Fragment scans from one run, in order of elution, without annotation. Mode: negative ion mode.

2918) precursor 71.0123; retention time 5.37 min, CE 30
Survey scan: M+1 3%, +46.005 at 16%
53.002 12
53.462 1
53.900 1
53.922 1
57.961 1
68.997 4
71.012 100

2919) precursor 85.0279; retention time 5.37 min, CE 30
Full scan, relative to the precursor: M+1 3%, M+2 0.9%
55.017 100
57.033 42
76.479 26

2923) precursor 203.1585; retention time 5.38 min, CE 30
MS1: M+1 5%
78.873 100
108.973 91
111.011 94

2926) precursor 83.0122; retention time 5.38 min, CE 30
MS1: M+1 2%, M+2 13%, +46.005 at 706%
52.722 19
55.017 100
59.888 19
83.012 97

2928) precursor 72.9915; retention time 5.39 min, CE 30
60.559 17
72.992 100

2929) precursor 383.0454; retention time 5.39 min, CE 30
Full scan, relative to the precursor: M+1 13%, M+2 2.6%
52.061 25
69.044 27
163.873 31
191.055 100

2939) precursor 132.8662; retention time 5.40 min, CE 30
66.958 1
75.007 1
132.866 100

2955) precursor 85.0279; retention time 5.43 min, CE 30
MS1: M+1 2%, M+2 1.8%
55.017 100

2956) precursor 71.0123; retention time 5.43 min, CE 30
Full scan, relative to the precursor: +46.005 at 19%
53.002 14
67.806 2
68.997 2
71.012 100

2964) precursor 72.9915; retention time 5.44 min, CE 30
59.795 18
68.607 20
72.991 100

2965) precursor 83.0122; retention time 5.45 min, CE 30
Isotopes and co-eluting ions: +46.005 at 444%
52.063 57
55.017 100
64.953 59
83.012 97

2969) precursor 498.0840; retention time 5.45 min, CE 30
55.365 100
55.368 32
124.568 29

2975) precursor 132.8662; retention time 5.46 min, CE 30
54.270 1
96.048 1
114.714 1
132.866 100

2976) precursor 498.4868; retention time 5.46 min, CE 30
498.154 1
498.288 100
498.424 1
498.464 1

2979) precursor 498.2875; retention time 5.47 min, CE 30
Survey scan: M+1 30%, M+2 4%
498.066 1
498.113 1
498.288 100
498.460 1

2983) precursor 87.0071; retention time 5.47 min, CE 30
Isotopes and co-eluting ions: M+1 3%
57.230 12
69.961 10
77.094 12
77.797 11
84.685 10
87.007 100

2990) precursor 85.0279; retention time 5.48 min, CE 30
55.017 100
60.083 65

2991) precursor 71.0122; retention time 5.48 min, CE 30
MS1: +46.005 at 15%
53.002 11
54.786 2
59.169 2
68.997 4
71.012 100

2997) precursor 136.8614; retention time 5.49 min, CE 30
59.081 2
100.955 2
114.844 2
136.861 100

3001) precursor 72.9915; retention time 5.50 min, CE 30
63.657 18
64.609 17
65.224 17
69.273 23
72.991 100

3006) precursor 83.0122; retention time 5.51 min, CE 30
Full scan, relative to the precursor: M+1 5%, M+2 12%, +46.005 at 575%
54.519 57
55.017 97
57.120 63
61.074 65
61.322 74
62.322 68
70.646 58
83.012 100

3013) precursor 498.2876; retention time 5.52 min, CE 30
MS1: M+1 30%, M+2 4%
498.064 1
498.287 100
498.425 1
498.460 1

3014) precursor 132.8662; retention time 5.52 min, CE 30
73.053 1
96.612 1
132.866 100

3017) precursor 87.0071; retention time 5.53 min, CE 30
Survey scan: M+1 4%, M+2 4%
51.290 18
53.473 18
65.981 21
87.007 100

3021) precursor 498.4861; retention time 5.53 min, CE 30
55.365 100
55.368 33
124.568 30

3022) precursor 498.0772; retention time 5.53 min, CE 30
498.067 1
498.112 1
498.288 100
498.459 1

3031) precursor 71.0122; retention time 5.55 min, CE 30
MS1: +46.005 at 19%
53.002 14
57.934 3
71.012 100

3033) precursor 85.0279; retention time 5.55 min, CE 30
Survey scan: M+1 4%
53.341 100
59.595 99

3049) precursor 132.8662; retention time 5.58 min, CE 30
54.246 1
60.272 1
60.564 1
65.544 1
72.991 2
84.832 1
132.866 100

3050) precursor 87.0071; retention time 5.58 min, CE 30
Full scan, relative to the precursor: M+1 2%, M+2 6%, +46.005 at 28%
52.180 15
55.842 12
64.953 15
87.007 100

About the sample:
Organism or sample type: Homo sapiens
MS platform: Thermo Q Exactive Plus Orbitrap
Method: HILIC, negative mode
Time: time point 5
Material: jejunum lumen supernatant
Sample: factor: Time point 5
Dataset: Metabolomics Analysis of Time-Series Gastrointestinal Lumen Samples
